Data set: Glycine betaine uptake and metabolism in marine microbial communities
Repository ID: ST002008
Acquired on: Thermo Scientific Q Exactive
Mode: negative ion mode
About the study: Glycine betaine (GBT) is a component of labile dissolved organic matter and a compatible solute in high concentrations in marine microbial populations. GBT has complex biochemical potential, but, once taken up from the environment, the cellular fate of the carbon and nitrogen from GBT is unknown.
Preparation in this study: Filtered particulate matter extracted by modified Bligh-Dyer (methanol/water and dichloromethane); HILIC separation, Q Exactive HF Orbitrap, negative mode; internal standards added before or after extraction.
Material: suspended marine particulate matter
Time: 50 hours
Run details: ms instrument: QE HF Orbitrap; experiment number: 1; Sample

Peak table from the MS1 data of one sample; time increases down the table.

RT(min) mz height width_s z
17.43 119.0604 2.9e5 13 -
17.43 96.0556 2.3e5 11 -
17.43 204.0886 2.3e5 7 -
17.43 164.0458 2.2e5 19 -
17.43 156.0559 2.1e5 8 -
17.43 178.0616 2.1e5 8 -
17.43 230.1045 2.0e5 8 -
17.43 237.0893 1.9e5 6 -
17.43 205.0727 1.8e5 18 -
17.43 242.1047 1.4e5 7 -
17.43 129.0547 1.1e5 10 -
17.44 135.0303 1.5e5 7 -
17.44 100.0029 1.3e5 15 -
17.46 129.0911 1.8e5 20 -
17.46 123.0189 1.8e5 8 -
17.47 177.0775 3.4e5 13 -
17.47 65.9972 3.1e5 30 -
17.47 166.0615 2.5e5 27 -
17.47 183.0670 2.3e5 12 -
17.47 69.0082 2.0e5 11 -
17.47 206.9521 1.9e5 72 -
17.47 94.0286 1.9e5 10 -
17.47 138.0299 1.8e5 8 -
17.47 107.0372 1.5e5 5 -
17.47 123.9010 1.3e5 12 -
17.49 210.0591 2.3e5 24 -
17.49 134.9809 1.5e5 41 -
17.49 114.9351 1.4e5 10 -
17.51 61.0167 6.5e5 7 -
17.51 76.0028 2.5e5 8 -
17.51 76.9868 2.4e5 8 -
17.51 100.0393 1.6e5 34 -
17.51 115.0138 8.7e4 8 -
17.52 61.0367 1.5e5 8 -
17.52 80.9156 9.9e4 6 -
17.54 266.9091 1.1e5 7 -
17.55 61.0022 5.5e5 8 -
17.55 256.9466 1.3e5 19 -
17.55 339.9046 1.3e5 8 -
17.57 61.0038 3.7e5 21 -
17.57 203.9284 1.4e5 7 -
17.63 138.0187 1.8e5 150 -
17.66 214.9334 1.1e5 11 -
17.68 272.9245 2.0e5 18 -
17.68 222.9147 1.5e5 19 -
17.68 157.0114 1.4e5 5 -
17.69 129.0548 9.9e4 6 -
17.74 63.9995 1.5e5 6 -
17.76 188.9539 2.1e5 66 -
17.76 160.0508 1.8e5 8 -
17.77 118.0400 6.4e5 6 -
17.77 130.0401 5.9e5 13 -
17.77 60.9567 3.5e5 41 -
17.77 177.0774 2.4e5 9 -
17.77 133.0397 2.2e5 15 -
17.77 216.0889 1.9e5 8 -
17.77 119.0604 1.9e5 8 -
17.77 215.0739 1.7e5 83 -
17.77 108.0556 1.0e5 9 -
17.79 133.9841 1.6e5 37 -
17.79 89.0232 1.5e5 7 -
17.79 165.0186 1.5e5 26 -
17.84 286.8890 1.3e5 9 -
17.84 223.9250 1.3e5 9 -
17.84 203.9288 1.2e5 10 -
17.85 148.9610 3.5e5 33 -
17.85 114.9352 1.6e5 31 -
17.85 304.9206 1.5e5 8 -
17.87 95.0240 5.1e5 6 -
17.87 65.9972 3.3e5 8 -
17.87 152.0457 2.4e5 21 -
17.87 61.0050 2.1e5 17 -
17.87 129.0911 1.1e5 7 -
17.88 265.9102 1.9e5 26 -
17.88 133.0591 1.4e5 12 -
17.88 198.9556 1.3e5 25 -
17.90 101.0233 1.9e5 41 -
17.90 89.0232 1.4e5 10 -
17.90 151.0617 1.3e5 11 -
17.93 253.9027 1.4e5 24 -
17.93 164.0821 9.6e4 7 -
17.95 190.9744 2.0e5 16 -
17.96 227.9550 1.9e5 19 -
17.96 134.9809 1.7e5 14 -
17.96 216.0888 1.6e5 20 -
17.96 249.9703 1.6e5 68 -
17.96 60.9731 1.6e5 14 -
17.96 80.0106 1.4e5 8 -
17.98 133.0510 4.4e5 9 -
17.98 177.0776 2.7e5 11 -
17.98 69.0082 2.1e5 8 -
17.98 201.0779 1.6e5 12 -
17.98 228.0889 1.2e5 8 -
17.99 248.9224 2.0e5 36 -
17.99 105.9348 1.0e5 6 -
18.02 61.0270 2.9e5 18 -
18.04 123.9010 1.5e5 14 -
18.06 210.0591 2.0e5 9 -
18.06 135.0554 1.6e5 17 -
18.06 171.1383 1.3e5 8 -
18.06 165.0187 1.2e5 12 -
18.07 61.0050 2.6e5 11 -
18.07 129.0911 1.6e5 17 -
18.09 213.0734 1.5e5 15 -
18.09 253.9027 1.3e5 7 -
18.10 245.9140 1.3e5 13 -
18.13 214.9335 1.4e5 24 -
18.15 172.0622 2.8e5 4 -
18.15 96.0556 1.6e5 13 -
18.15 113.0345 1.4e5 13 -
18.17 61.0265 2.8e5 11 -
18.17 87.0188 2.1e5 121 -
18.18 187.0619 1.8e5 4 -
18.18 133.0592 1.6e5 21 -
18.18 244.9036 1.1e5 9 -
18.18 161.0826 1.1e5 8 -
18.20 80.0106 1.3e5 25 -
18.21 280.9058 2.2e5 42 -
18.21 134.9809 1.5e5 25 -
18.23 256.9467 1.4e5 15 -
18.24 60.9572 2.5e5 12 -
18.24 157.0116 1.3e5 11 -
18.26 108.0192 5.6e5 8 -
18.26 90.0086 4.9e5 15 -
18.26 61.0270 3.7e5 25 -
18.26 164.0458 9.2e4 8 -
18.29 69.0082 2.8e5 13 -
18.29 100.0029 1.6e5 41 -
18.29 140.0455 1.3e5 7 -
18.29 147.0190 1.0e5 9 -
18.31 121.0509 6.3e5 19 -
18.31 130.0401 6.0e5 9 -
18.31 133.0510 5.4e5 8 -
18.31 159.0669 5.4e5 8 -
18.31 160.0509 2.8e5 31 -
18.31 205.0728 1.6e5 4 -
18.31 174.0667 1.6e5 6 -
18.31 61.0100 1.5e5 13 -
18.31 61.0367 1.5e5 10 -
18.31 108.0386 1.3e5 18 -
18.31 146.0544 8.8e4 5 -
18.32 114.9352 1.7e5 39 -
18.32 98.9656 1.3e5 10 -
18.37 256.9113 2.2e5 11 -
18.37 165.0186 1.3e5 16 -
18.39 227.9508 2.2e5 12 -
18.40 61.0038 2.3e5 22 -
18.40 112.9981 1.3e5 25 -
18.40 171.1383 1.3e5 7 -
18.42 236.9149 1.5e5 14 -
18.43 175.0620 6.9e5 8 -
18.43 125.0346 5.2e5 8 -
18.43 138.0663 4.6e5 9 -
18.43 111.0553 4.6e5 8 -
18.43 177.0775 4.1e5 20 -
18.43 137.0347 3.9e5 7 -
18.43 152.0457 3.8e5 8 -
18.43 161.0461 3.3e5 8 -
18.43 166.0616 3.0e5 8 -
18.43 173.0462 2.8e5 19 -
18.43 160.0621 2.6e5 8 -
18.43 202.0731 2.5e5 23 -
18.43 134.0715 2.3e5 7 -
18.43 178.0616 2.3e5 6 -
18.43 96.0556 2.1e5 15 -
18.43 113.0346 2.1e5 7 -
18.43 139.0504 2.1e5 7 -
18.43 60.9728 2.0e5 7 -
18.43 123.0190 2.0e5 27 -
18.43 110.0430 1.9e5 26 -
18.43 127.0502 1.7e5 15 -
18.45 61.0168 6.9e5 11 -
18.45 133.9841 1.8e5 36 -
18.45 101.0345 1.4e5 8 -
18.46 60.9566 3.5e5 24 -
18.46 100.0393 1.9e5 42 -
18.48 107.0240 6.9e5 16 -
18.48 110.0349 6.1e5 8 -
18.48 65.9973 6.1e5 8 -
18.48 95.0240 6.0e5 19 -
18.48 108.0192 5.9e5 8 -
18.48 76.9868 5.7e5 5 -
18.48 146.0715 3.0e5 8 -
18.48 111.0189 2.9e5 22 -
18.48 96.0080 2.8e5 10 -
18.48 146.0351 2.6e5 8 -
18.48 173.0826 2.6e5 25 -
18.48 190.0729 2.3e5 8 -
18.48 184.0623 2.2e5 13 -
18.48 150.0301 2.1e5 8 -
18.48 138.0299 1.8e5 18 -
18.48 120.0192 1.8e5 7 -
18.48 191.0934 1.5e5 14 -
18.48 164.0823 1.3e5 15 -
18.48 161.0826 1.2e5 10 -
18.48 98.9657 1.2e5 8 -
18.50 134.0350 6.9e5 8 -
18.50 150.0664 6.1e5 8 -
18.50 118.0400 5.9e5 5 -
18.50 120.0557 5.7e5 8 -
18.50 171.0670 5.4e5 5 -
18.50 157.0512 5.2e5 7 -
18.50 123.0554 4.7e5 17 -
18.50 93.0082 4.4e5 22 -
18.50 189.0776 4.0e5 8 -
18.50 121.0397 4.0e5 11 -
18.50 187.0620 3.3e5 19 -
18.50 198.0781 2.5e5 28 -
18.50 216.0889 2.4e5 16 -
18.50 119.0240 2.3e5 22 -
18.50 164.0458 2.2e5 6 -
18.50 116.0243 2.2e5 8 -
18.50 60.9786 2.0e5 12 -
18.51 60.9797 2.7e5 17 -
18.51 227.9541 2.0e5 21 -
18.51 174.0666 1.7e5 7 -
18.51 222.9148 1.6e5 14 -
18.53 206.9522 2.1e5 66 -
18.53 232.9240 9.9e4 19 -
18.56 129.0912 1.4e5 24 -
18.57 165.0187 1.2e5 20 -
18.57 128.0343 9.5e4 16 -
18.59 190.9744 1.9e5 73 -
18.61 60.9667 6.5e5 5 -
18.64 61.9987 2.3e5 14 -
18.64 222.9148 1.7e5 12 -
18.65 150.0665 5.8e5 19 -
18.65 202.0732 2.9e5 8 -
18.65 152.0458 2.5e5 13 -
18.65 166.0616 1.9e5 7 -
18.65 117.0187 1.2e5 8 -
18.67 120.0557 7.0e5 6 -
18.67 133.0510 4.6e5 6 -
18.67 61.0359 3.3e5 24 -
18.67 144.0558 2.2e5 5 -
18.67 214.9335 1.0e5 18 -
18.68 90.0086 4.4e5 8 -
18.68 146.0350 2.0e5 8 -
18.68 190.0730 1.9e5 8 -
18.68 123.9010 1.8e5 21 -
18.68 158.0464 1.4e5 11 -
18.68 213.0892 1.2e5 7 -
18.70 84.0192 1.4e5 16 -
18.72 174.9738 1.1e5 8 -
18.73 248.9223 1.5e5 12 -
18.75 61.0368 1.7e5 13 -
18.76 133.0592 1.3e5 19 -
18.78 66.0086 6.4e5 6 -
18.78 110.0349 4.2e5 11 -
18.78 65.9972 3.7e5 11 -
18.78 125.0346 3.7e5 8 -
18.78 60.9569 3.4e5 33 -
18.78 201.0778 1.5e5 20 -
18.79 61.0040 4.0e5 13 -
18.79 112.9981 1.4e5 17 -
18.79 96.0556 1.2e5 10 -
18.81 60.9666 6.4e5 3 -
18.81 135.0554 1.6e5 5 -
18.81 183.0669 9.2e4 8 -
18.83 61.0049 2.4e5 16 -
18.84 61.0036 2.5e5 19 -
18.84 100.0393 2.1e5 18 -
18.84 166.0616 1.9e5 9 -
18.84 173.1038 1.6e5 18 -
18.84 160.0620 1.5e5 7 -
18.84 228.0889 1.3e5 20 -
18.86 174.0667 1.0e5 8 -
18.86 200.0575 8.7e4 6 -
18.87 90.0086 3.3e5 9 -
18.87 227.9497 2.2e5 57 -
18.87 146.0351 2.2e5 16 -
18.87 80.0105 1.6e5 22 -
18.87 210.0783 1.1e5 8 -
18.90 272.9245 1.7e5 61 -
18.94 265.9104 1.9e5 58 -
18.94 227.9543 1.4e5 7 -
18.95 129.0911 1.3e5 17 -
18.95 101.0345 1.2e5 15 -
18.97 253.9028 1.2e5 8 -
18.98 60.8696 6.3e5 15 -
18.98 89.0133 1.7e5 9 -
18.98 108.0385 1.1e5 12 -
19.00 120.0556 6.7e5 9 -
19.00 61.9984 1.9e5 14 -
19.01 165.0187 1.3e5 8 -
19.03 88.0028 1.7e5 8 -
19.05 81.0446 6.4e5 8 -
19.05 186.0780 5.7e5 8 -
19.05 110.0349 4.8e5 7 -
19.05 152.0457 3.1e5 37 -
19.05 161.0461 2.5e5 6 -
19.05 140.0456 2.2e5 14 -
19.05 257.9217 1.6e5 10 -
19.05 110.0430 1.5e5 7 -
19.05 256.9110 1.3e5 11 -
19.08 60.9672 4.2e5 9 -
19.08 61.0174 4.0e5 9 -
19.08 256.9468 1.4e5 20 -
19.08 171.1383 1.2e5 16 -
19.09 222.9148 2.1e5 10 -
19.12 61.0368 1.9e5 25 -
19.12 114.9352 1.6e5 32 -
19.14 214.0801 1.4e5 34 -
19.17 120.0193 2.0e5 8 -
19.19 60.8696 6.1e5 8 -
19.19 128.0344 8.6e4 8 -
19.20 90.0086 7.1e5 7 -
19.20 108.0192 5.2e5 7 -
19.20 95.0240 5.1e5 9 -
19.20 124.0507 4.7e5 8 -
19.20 93.0083 4.4e5 7 -
19.20 161.0461 4.3e5 26 -
19.20 198.0782 3.3e5 5 -
19.20 119.0241 3.2e5 8 -
19.20 173.0826 3.1e5 37 -
19.20 216.0888 3.0e5 18 -
19.20 76.9868 2.9e5 5 -
19.20 146.0351 2.9e5 25 -
19.20 185.0826 2.7e5 4 -
19.20 166.0615 2.6e5 18 -
19.20 60.9786 2.5e5 49 -
19.20 67.0290 2.4e5 37 -
19.20 191.0934 2.3e5 7 -
19.20 138.0299 2.3e5 6 -
19.20 160.0621 2.0e5 5 -
19.20 210.0782 2.0e5 26 -
19.20 96.0556 1.9e5 15 -
19.20 205.0728 1.9e5 9 -
19.20 84.0191 1.9e5 32 -
19.20 183.0668 1.7e5 20 -
19.20 94.0287 1.7e5 7 -
19.20 188.0572 1.7e5 12 -
19.20 89.0133 1.6e5 8 -
19.20 98.0348 1.5e5 6 -
19.20 178.0616 1.5e5 8 -
19.20 204.0890 1.4e5 8 -
19.20 135.0303 1.4e5 11 -
19.20 225.0894 1.3e5 7 -
19.22 107.0240 5.6e5 7 -
19.22 65.9972 4.8e5 8 -
19.22 97.0396 3.8e5 7 -
19.22 121.0397 3.7e5 8 -
19.22 76.0028 3.0e5 6 -
19.22 139.0503 1.9e5 15 -
19.22 72.9920 1.3e5 10 -
19.23 253.9027 1.5e5 25 -
19.23 108.0556 1.2e5 8 -
19.25 107.0372 1.5e5 33 -
19.28 88.0028 1.3e5 16 -
19.28 245.9140 1.1e5 4 -
19.30 203.9286 1.3e5 16 -
19.31 150.0665 6.2e5 9 -
19.31 159.0669 5.7e5 4 -
19.31 147.0667 4.9e5 24 -
19.31 186.0781 4.4e5 5 -
19.31 187.0621 4.1e5 10 -
19.31 189.0777 4.0e5 9 -
19.31 202.0731 3.7e5 10 -
19.31 201.0778 3.0e5 18 -
19.31 172.0623 2.9e5 6 -
19.31 164.0458 2.9e5 11 -
19.31 173.0462 2.3e5 13 -
19.31 61.0094 2.0e5 13 -
19.31 108.0386 2.0e5 18 -
19.31 176.0460 1.8e5 14 -
19.31 104.0243 1.5e5 6 -
19.31 193.0726 1.5e5 9 -
19.31 160.0620 1.5e5 8 -
19.31 161.0825 1.5e5 28 -
19.31 236.9149 1.2e5 25 -
19.33 94.0287 2.3e5 8 -
19.33 134.0715 1.6e5 28 -
19.33 185.0827 1.3e5 8 -
19.34 61.0275 1.8e5 12 -
19.34 89.0232 1.0e5 6 -
19.36 110.0430 1.9e5 12 -
19.36 112.9982 1.3e5 20 -
19.38 61.0164 6.6e5 5 -
19.38 60.9752 1.5e5 10 -
19.38 100.0029 1.5e5 10 -
19.38 108.0556 1.4e5 13 -
19.38 138.0188 1.4e5 6 -
19.39 80.0106 1.5e5 28 -
19.39 133.9841 1.2e5 12 -
19.41 162.0666 4.8e5 5 -
19.41 144.0558 3.6e5 9 -
19.41 133.0397 2.9e5 19 -
19.41 76.0028 2.2e5 9 -
19.41 184.0623 2.2e5 27 -
19.41 123.0190 2.2e5 10 -
19.41 165.0775 2.0e5 21 -
19.41 191.0570 2.0e5 9 -
19.41 94.0036 1.1e5 10 -
19.41 80.9156 1.0e5 8 -
19.42 265.9106 2.0e5 8 -
19.42 129.0912 1.2e5 5 -
19.42 257.9215 8.7e4 6 -
19.44 133.0591 1.6e5 24 -
19.45 100.0393 1.6e5 47 -
19.47 256.9113 1.9e5 21 -
